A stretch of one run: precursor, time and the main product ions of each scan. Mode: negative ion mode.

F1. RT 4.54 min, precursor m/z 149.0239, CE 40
61.9882 (I=17)
87.0639 (I=5)
87.9255 (I=100)
90.0474 (I=11)
91.0509 (I=39)
102.9492 (I=58)
103.9206 (I=19)
105.0744 (I=6)
105.9362 (I=13)
118.9659 (I=45)
119.9149 (I=12)
120.9546 (I=7)
121.0293 (I=14)
123.9462 (I=11)

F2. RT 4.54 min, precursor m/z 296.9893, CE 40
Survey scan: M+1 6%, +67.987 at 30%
130.9833 (I=4)
201.0076 (I=92)
202.0112 (I=8)
229.0023 (I=100)
230.0060 (I=11)

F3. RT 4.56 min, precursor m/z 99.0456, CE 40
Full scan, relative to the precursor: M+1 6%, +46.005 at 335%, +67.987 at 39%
71.0138 (I=2)
72.9930 (I=7)
78.9591 (I=50)
96.9605 (I=12)
96.9699 (I=8)
99.0457 (I=100)

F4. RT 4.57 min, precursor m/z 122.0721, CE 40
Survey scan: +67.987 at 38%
60.0171 (I=3)
61.0203 (I=42)
61.9883 (I=4)
74.0603 (I=6)
75.0636 (I=39)
76.0394 (I=19)
87.9257 (I=5)
94.0304 (I=12)
94.9814 (I=3)
95.0143 (I=15)
105.9363 (I=3)
119.9599 (I=2)
122.0722 (I=100)

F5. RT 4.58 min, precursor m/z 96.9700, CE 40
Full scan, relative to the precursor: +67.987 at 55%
78.9591 (I=100)
96.9700 (I=20)

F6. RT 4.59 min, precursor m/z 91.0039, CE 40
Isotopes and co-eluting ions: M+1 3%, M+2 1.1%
50.8946 (I=11)
63.8086 (I=9)
87.9915 (I=10)
89.0248 (I=100)

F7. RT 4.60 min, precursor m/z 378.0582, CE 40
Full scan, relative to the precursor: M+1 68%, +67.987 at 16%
78.9590 (I=100)
96.9700 (I=28)
146.9608 (I=5)
174.9555 (I=11)
241.0111 (I=5)

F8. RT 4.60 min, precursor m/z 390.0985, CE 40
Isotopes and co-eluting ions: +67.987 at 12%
78.9591 (I=100)
96.9701 (I=28)
247.0310 (I=3)

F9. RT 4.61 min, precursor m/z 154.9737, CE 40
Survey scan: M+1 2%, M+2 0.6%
64.9986 (I=4)
66.9943 (I=29)
108.9887 (I=10)
110.9844 (I=100)
154.9737 (I=10)

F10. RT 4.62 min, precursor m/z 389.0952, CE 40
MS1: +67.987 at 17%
78.9591 (I=100)
96.9701 (I=33)
146.9608 (I=3)

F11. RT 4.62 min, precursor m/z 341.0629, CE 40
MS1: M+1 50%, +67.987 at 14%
78.9591 (I=43)
96.9701 (I=100)
213.0078 (I=12)

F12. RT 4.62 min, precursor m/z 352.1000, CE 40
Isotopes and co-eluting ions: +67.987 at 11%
78.9591 (I=50)
96.9701 (I=100)

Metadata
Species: Caenorhabditis elegans
Run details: method: negative mode; treatment: heat shock; fraction: 4-4.5 min; fractionation: fraction 4-4.5 min
Study: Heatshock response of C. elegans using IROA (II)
